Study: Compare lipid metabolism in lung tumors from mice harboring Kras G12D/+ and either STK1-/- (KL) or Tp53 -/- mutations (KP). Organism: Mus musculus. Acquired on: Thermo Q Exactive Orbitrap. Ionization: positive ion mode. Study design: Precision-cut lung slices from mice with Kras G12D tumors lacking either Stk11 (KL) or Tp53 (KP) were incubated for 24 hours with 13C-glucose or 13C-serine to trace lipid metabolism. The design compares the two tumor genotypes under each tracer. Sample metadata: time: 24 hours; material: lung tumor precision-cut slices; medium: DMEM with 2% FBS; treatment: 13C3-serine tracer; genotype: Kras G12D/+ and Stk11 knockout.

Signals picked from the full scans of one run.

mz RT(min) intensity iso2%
712.526 11.51 5.3e6 -
1557.136 11.51 5.2e6 46
1441.073 11.51 3.5e6 55
864.640 11.51 2.8e6 33
776.580 11.51 2.5e6 -
1418.077 11.51 2.1e6 -
809.573 11.51 1.5e6 -
1495.122 11.51 1.4e6 -
1587.110 11.51 1.1e6 -
1533.136 11.52 2.2e6 50
646.481 11.52 1.4e6 -
1424.068 11.53 8.4e6 36
751.548 11.53 1.5e6 -
661.527 11.54 5.2e6 -
1396.074 11.54 4.9e6 31
768.574 11.54 2.8e6 -
700.573 11.55 6.1e6 27
882.606 11.55 2.8e6 -
1457.075 11.55 2.5e6 -
1420.035 11.55 2.2e6 48
762.542 11.55 1.3e6 -
865.579 11.56 3.1e6 -
1571.110 11.56 1.7e6 -
1367.056 11.56 1.5e6 -
683.565 11.56 1.3e6 -
705.526 11.56 1.5e6 -
706.768 11.56 9.9e5 -
1434.052 11.58 2.7e6 -
712.555 11.58 9.2e5 -
688.527 11.59 1.3e6 -
1070.294 11.59 1.3e6 -
1520.093 11.59 9.3e5 -
682.561 11.60 2.5e6 -
671.484 11.60 1.9e6 -
1377.014 11.60 9.4e5 -
1474.084 11.61 5.4e6 -
1435.054 11.61 2.2e6 -
1420.075 11.61 1.7e6 -
1450.083 11.62 8.0e6 -
714.541 11.62 6.7e6 -
